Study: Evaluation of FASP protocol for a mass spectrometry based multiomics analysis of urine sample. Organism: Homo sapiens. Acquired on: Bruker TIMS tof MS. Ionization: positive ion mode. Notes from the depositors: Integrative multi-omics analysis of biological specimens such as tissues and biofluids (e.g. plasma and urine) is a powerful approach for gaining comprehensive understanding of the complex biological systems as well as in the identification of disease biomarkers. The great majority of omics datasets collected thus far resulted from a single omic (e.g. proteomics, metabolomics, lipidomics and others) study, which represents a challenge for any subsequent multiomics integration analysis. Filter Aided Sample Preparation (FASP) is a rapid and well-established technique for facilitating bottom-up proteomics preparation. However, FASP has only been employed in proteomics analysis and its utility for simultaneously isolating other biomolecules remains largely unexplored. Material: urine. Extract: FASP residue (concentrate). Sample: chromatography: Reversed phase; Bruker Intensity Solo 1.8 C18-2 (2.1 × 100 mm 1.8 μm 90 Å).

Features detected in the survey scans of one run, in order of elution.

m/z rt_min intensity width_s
374.1348 5.05 5.8e3 4
149.0445 5.05 4.7e3 5
331.0929 5.05 4.5e3 3
526.2392 5.05 4.2e3 5
688.6442 5.05 3.4e3 4
344.1791 5.05 2.8e3 5
277.0834 5.05 2.6e3 6
148.1109 5.05 2.2e3 8
182.1160 5.05 2.1e3 5
330.1457 5.05 2.1e3 8
664.2512 5.06 5.5e3 4
670.8015 5.06 5.3e3 6
372.1734 5.06 4.7e3 12
448.1520 5.06 4.0e3 5
94.0644 5.06 2.9e3 5
409.5511 5.06 2.7e3 4
569.9263 5.06 2.7e3 4
671.0525 5.07 6.5e3 5
124.0493 5.07 4.7e3 6
209.0904 5.07 4.5e3 7
350.1215 5.07 3.7e3 6
85.0279 5.07 3.4e3 5
218.1371 5.07 2.5e3 6
518.2063 5.07 2.3e3 5
156.0628 5.07 2.2e3 13
687.1797 5.08 1.2e4 4
349.1363 5.08 7.2e3 5
324.0985 5.08 6.9e3 6
462.1318 5.08 5.7e3 4
355.0843 5.08 5.0e3 4
171.0861 5.08 4.2e3 13
200.1264 5.08 3.8e3 5
230.0792 5.08 3.7e3 5
271.1056 5.08 3.6e3 6
199.0810 5.08 3.5e3 15
192.0639 5.08 3.0e3 7
229.0960 5.08 3.0e3 6
69.0442 5.08 2.9e3 6
733.2869 5.08 2.7e3 3
664.2298 5.08 2.4e3 4
332.1102 5.08 2.2e3 6
333.1036 5.08 2.1e3 4
376.1205 5.08 2.1e3 5
498.1804 5.09 9.2e3 4
203.0799 5.09 7.9e3 5
717.6513 5.09 4.1e3 3
331.1259 5.09 3.9e3 6
332.1321 5.09 3.9e3 4
278.0670 5.09 3.4e3 5
260.0565 5.09 2.8e3 5
407.2256 5.09 2.8e3 8
474.2522 5.09 2.5e3 4
276.1208 5.09 2.2e3 6
136.0605 5.10 1.1e4 5
366.1738 5.10 2.7e3 8
91.0536 5.11 1.1e4 5
276.1780 5.11 8.3e3 5
718.9946 5.11 7.6e3 5
690.3067 5.11 7.5e3 5
79.0536 5.11 6.8e3 6
53.0018 5.11 6.7e3 3
251.0978 5.11 6.1e3 5
385.1683 5.11 5.4e3 6
350.0987 5.11 4.8e3 5
800.8150 5.11 3.9e3 3
93.0691 5.11 3.6e3 5
338.1683 5.11 3.4e3 3
65.0380 5.11 2.9e3 6
102.0456 5.11 2.7e3 2
669.0986 5.11 2.5e3 5
275.0674 5.11 2.4e3 6
114.0651 5.11 2.4e3 10
332.0775 5.11 2.3e3 6
74.0144 5.11 2.3e3 6
61.0069 5.11 2.2e3 5
853.8569 5.12 5.6e3 5
243.1683 5.12 4.5e3 4
759.6768 5.12 4.1e3 4
319.1716 5.12 3.7e3 6
666.8029 5.12 3.7e3 6
383.1279 5.12 3.5e3 5
649.2403 5.12 3.4e3 3
369.1261 5.12 2.6e3 5
173.1271 5.12 2.5e3 4
503.2375 5.12 2.5e3 5
670.3125 5.12 2.4e3 5
500.1961 5.12 2.2e3 4
668.6978 5.12 2.1e3 4
229.1163 5.13 7.9e3 7
285.1422 5.13 7.2e3 5
667.0539 5.13 5.5e3 5
362.1523 5.13 4.0e3 7
212.0900 5.13 3.3e3 9
222.0772 5.13 2.9e3 7
668.8983 5.13 2.9e3 4
650.2096 5.13 2.7e3 5
242.0752 5.13 2.2e3 4
819.3660 5.14 4.7e3 5
398.1455 5.14 4.5e3 3
305.0828 5.14 4.0e3 6
290.1786 5.14 3.5e3 3
182.0797 5.14 3.0e3 7
541.2441 5.14 2.6e3 5
282.1171 5.14 2.4e3 5
820.9715 5.14 2.4e3 5
633.7957 5.15 8.4e3 4
635.2833 5.15 7.4e3 5
790.8553 5.15 4.6e3 4
755.0048 5.15 4.3e3 5
261.0863 5.15 3.5e3 10
288.1781 5.15 3.0e3 6
236.0923 5.15 2.4e3 5
720.3657 5.15 2.3e3 6
204.0638 5.15 2.2e3 5
565.1955 5.16 7.6e3 3
869.8887 5.16 6.1e3 3
293.1473 5.16 5.8e3 5
163.0850 5.16 4.1e3 5
580.2062 5.16 3.0e3 3
720.5663 5.16 2.8e3 5
278.1103 5.16 2.3e3 10
316.2205 5.17 1.1e4 4
712.3197 5.17 8.3e3 5
334.1579 5.17 5.2e3 6
320.1787 5.17 4.0e3 5
436.1238 5.17 3.8e3 6
720.1659 5.17 2.6e3 6
121.0755 5.17 2.2e3 3
283.1630 5.18 1.1e4 6
598.2780 5.18 6.3e3 5
262.0899 5.18 5.7e3 5
755.8389 5.18 4.6e3 5
375.1366 5.18 4.4e3 5
176.0692 5.18 3.5e3 3
144.0643 5.18 2.8e3 5
375.1844 5.19 9.7e3 5
297.1421 5.19 5.7e3 4
81.0329 5.19 5.2e3 6
137.0446 5.19 4.5e3 4
169.0342 5.19 4.5e3 5
269.1110 5.19 3.3e3 11
244.0788 5.19 2.3e3 6
269.0568 5.19 9.6e3 4
180.0099 5.19 8.4e3 5
301.0753 5.19 6.1e3 4
116.0695 5.19 5.4e3 7
578.2259 5.19 5.3e3 5
211.1061 5.19 5.3e3 5
496.1888 5.19 3.4e3 3
371.6399 5.19 3.2e3 4
314.0822 5.19 3.0e3 6
550.7595 5.19 2.7e3 4
310.1261 5.19 2.4e3 8
765.8509 5.19 2.2e3 4
805.8605 5.19 2.2e3 5
292.1001 5.21 9.9e3 15
512.2156 5.21 3.0e3 9
663.3014 5.21 2.7e3 9
266.0671 5.21 2.5e3 8
422.2093 5.21 2.2e3 4
230.1371 5.21 2.2e3 6
70.0646 5.21 8.2e3 7
55.0288 5.21 6.6e3 5
382.1325 5.21 6.3e3 4
336.1161 5.21 4.2e3 7
360.1259 5.21 4.2e3 4
591.2571 5.21 4.1e3 5
595.3151 5.21 3.7e3 5
267.0749 5.21 3.1e3 5
82.0391 5.21 2.9e3 6
423.1573 5.21 2.8e3 7
127.0491 5.21 2.8e3 4
244.6108 5.21 2.5e3 4
389.1521 5.21 2.5e3 4
181.0957 5.22 1.2e4 5
86.0959 5.22 9.7e3 5
378.1362 5.22 8.5e3 5
317.2045 5.22 6.2e3 4
267.1214 5.22 5.7e3 4
462.1387 5.22 4.8e3 5
140.0331 5.22 4.1e3 6
751.2564 5.22 4.1e3 4
568.2917 5.22 4.0e3 4
342.0791 5.22 3.9e3 7
402.1402 5.22 3.6e3 5
166.0487 5.22 3.4e3 6
244.1186 5.22 2.9e3 5
148.0382 5.22 2.8e3 5
80.0490 5.22 2.6e3 5
165.0645 5.23 7.9e3 5
288.1417 5.23 7.2e3 4
266.1475 5.23 3.7e3 5
291.0968 5.23 3.2e3 8
384.1363 5.23 2.6e3 5
674.3185 5.23 2.3e3 4
316.0635 5.23 2.1e3 6
356.1676 5.24 9.9e3 5
364.0603 5.24 2.1e3 5
302.1936 5.25 8.1e3 4
169.0958 5.25 5.3e3 5
730.6667 5.25 3.6e3 4
271.0745 5.25 3.3e3 7
283.0726 5.25 3.2e3 4
414.1769 5.25 2.8e3 7
507.2618 5.25 2.7e3 5
237.0846 5.25 2.7e3 5
418.1284 5.25 2.7e3 5
394.1239 5.25 2.5e3 6
379.1864 5.25 2.3e3 5
272.1216 5.25 2.2e3 8
402.1835 5.25 2.1e3 5
174.0893 5.26 7.5e3 5
438.1835 5.26 6.7e3 5
855.3281 5.26 3.9e3 5
279.0950 5.26 3.5e3 7
195.1113 5.26 3.1e3 4
286.1373 5.26 2.9e3 8
200.0538 5.26 2.8e3 5
331.1947 5.26 2.2e3 4
325.0499 5.27 6.6e3 5
221.0901 5.27 5.3e3 10
447.1097 5.27 4.5e3 6
1109.7576 5.27 3.1e3 5
357.2106 5.27 3.0e3 4
168.0641 5.27 2.4e3 5
175.0855 5.27 2.3e3 9
220.0599 5.28 3.6e3 7
356.0942 5.28 3.5e3 5
492.1791 5.28 3.5e3 4
315.1882 5.28 2.1e3 5
550.7413 5.29 5.9e3 4
328.2200 5.29 4.0e3 6
436.2250 5.29 3.3e3 5
257.1111 5.29 3.1e3 15
369.1238 5.29 2.3e3 8
718.8292 5.30 9.9e3 5
84.0802 5.30 9.6e3 4
253.1149 5.30 5.5e3 8
706.9870 5.30 4.9e3 5
412.1610 5.30 4.5e3 6
86.0313 5.30 3.8e3 5
268.1631 5.30 3.4e3 4
707.6555 5.30 2.7e3 5
318.1883 5.31 1.1e4 5
112.0495 5.31 7.5e3 5
231.1319 5.31 5.9e3 5
126.0901 5.31 3.5e3 5
823.3736 5.31 2.8e3 5
823.1228 5.31 2.8e3 4
592.2747 5.31 2.6e3 5
472.2363 5.31 2.4e3 5
815.0217 5.31 2.3e3 4
379.1186 5.31 2.1e3 6
71.0486 5.32 2.7e3 6
57.0331 5.32 2.4e3 5
488.1589 5.32 2.3e3 5
460.0933 5.32 2.2e3 6
320.2029 5.32 2.2e3 6
232.5824 5.33 9.7e3 3
261.1422 5.33 5.0e3 5
223.1057 5.33 5.0e3 6
490.1337 5.33 2.8e3 5
420.1614 5.33 2.5e3 5
313.6762 5.33 2.2e3 11
144.1007 5.34 3.0e3 5
371.2253 5.34 2.6e3 5
353.0812 5.35 8.9e3 6
348.1257 5.35 5.7e3 6
472.1772 5.35 3.7e3 4
474.7365 5.35 2.7e3 3
648.8254 5.35 2.5e3 6
778.3879 5.35 2.4e3 5
298.0834 5.35 2.3e3 5
778.7899 5.35 2.2e3 4
366.1737 5.35 2.1e3 3
334.1830 5.36 1.2e4 4
274.1624 5.36 7.9e3 16
648.9927 5.36 3.9e3 5
226.1056 5.36 3.8e3 5
243.0521 5.36 3.2e3 5
283.1251 5.36 2.4e3 6
338.0842 5.37 1.0e4 5
143.0325 5.37 8.6e3 6
311.1214 5.37 5.2e3 5
314.1573 5.37 3.8e3 6
618.2809 5.37 3.5e3 5
315.1531 5.37 2.5e3 8
842.7407 5.37 2.4e3 3
319.1265 5.37 2.3e3 5
243.1318 5.37 2.3e3 20
319.0631 5.38 8.0e3 6
596.7597 5.38 3.1e3 4
341.0446 5.38 2.8e3 6
915.0821 5.38 2.6e3 4
359.0944 5.38 2.5e3 5
162.0203 5.38 2.4e3 6
316.1478 5.38 2.3e3 10
241.1160 5.38 2.3e3 5
581.2625 5.38 2.1e3 5
154.0485 5.39 7.9e3 7
361.8367 5.39 4.6e3 4
311.0706 5.39 3.3e3 7
357.1733 5.39 2.9e3 5
278.0668 5.39 2.9e3 6
642.0405 5.39 2.4e3 4
641.7903 5.39 2.4e3 4
778.5887 5.39 2.3e3 7
326.1571 5.39 2.1e3 4
267.1317 5.40 6.2e3 5
196.1428 5.40 6.0e3 5
330.0791 5.40 5.7e3 6
542.2518 5.40 4.2e3 4
522.6544 5.40 3.6e3 4
217.1024 5.40 3.3e3 5
151.1217 5.40 3.1e3 5
238.1052 5.40 2.8e3 5
652.8156 5.40 2.5e3 4
182.0777 5.41 5.3e3 5
395.1410 5.41 4.9e3 5
653.0664 5.41 4.0e3 4
768.3255 5.41 3.7e3 5
196.0950 5.41 3.4e3 5
522.8551 5.41 2.6e3 5
95.0595 5.41 2.2e3 4
427.1360 5.41 2.2e3 4
326.0840 5.42 5.5e3 6
231.1685 5.42 5.1e3 5
304.1481 5.42 5.0e3 6
100.0749 5.42 3.8e3 5
160.0953 5.42 3.6e3 4
522.4538 5.42 3.2e3 4
113.0587 5.42 3.0e3 6
114.0537 5.42 2.9e3 8
270.1900 5.42 2.4e3 6
463.1993 5.42 2.4e3 5
116.0694 5.43 8.0e3 6
316.1726 5.43 7.3e3 6
436.2251 5.43 7.0e3 5
409.2043 5.43 6.6e3 4
178.0879 5.43 6.1e3 4
209.0903 5.43 5.8e3 5
132.0642 5.43 5.6e3 6
168.0276 5.43 5.1e3 7
249.0827 5.43 4.5e3 6
255.1318 5.43 4.4e3 7
242.6636 5.43 4.0e3 4
263.1005 5.43 3.9e3 11
453.1942 5.43 3.0e3 5
84.0437 5.43 2.8e3 7
303.1420 5.43 2.5e3 4
368.0945 5.43 2.3e3 6
68.0490 5.43 2.2e3 6
200.0698 5.43 2.2e3 6
393.1650 5.44 8.7e3 4
307.1625 5.44 6.8e3 4
841.3784 5.44 4.4e3 4
210.1106 5.44 3.9e3 6
260.0560 5.44 2.6e3 5
361.0668 5.44 2.2e3 7
311.1583 5.44 2.2e3 3
386.1409 5.45 5.4e3 5
432.1659 5.45 3.8e3 5
247.1080 5.45 2.8e3 7
107.0483 5.46 5.0e3 4
711.5673 5.46 4.3e3 5
623.2473 5.46 3.4e3 4
408.7288 5.46 3.0e3 4
334.1090 5.46 2.8e3 6
711.3170 5.46 2.7e3 5
426.1452 5.46 2.5e3 6
314.0885 5.46 2.3e3 5
340.2199 5.46 2.2e3 5
657.2722 5.47 8.9e3 4
322.1289 5.47 7.2e3 4
171.0637 5.47 4.9e3 5
79.0536 5.47 4.6e3 5
153.0531 5.47 3.9e3 6
559.2128 5.47 3.4e3 3
184.0952 5.47 3.0e3 7
83.0485 5.47 2.6e3 5
169.0705 5.47 2.5e3 5
942.7547 5.48 8.4e3 4
332.1670 5.48 6.7e3 4
139.0012 5.48 4.8e3 7
225.0850 5.48 2.4e3 5
90.0542 5.49 7.0e3 5
242.0980 5.49 6.6e3 7
202.1057 5.49 5.9e3 5
214.0327 5.49 5.3e3 7
445.1776 5.49 4.1e3 5
292.0822 5.49 3.5e3 8
326.1064 5.50 5.4e3 5
61.0393 5.50 4.7e3 4
305.0837 5.50 4.4e3 8
220.0948 5.50 3.8e3 4
664.8030 5.50 3.4e3 4
366.1732 5.50 2.2e3 4
196.1427 5.51 9.0e3 4
129.0533 5.51 8.4e3 6
327.0658 5.51 8.3e3 6
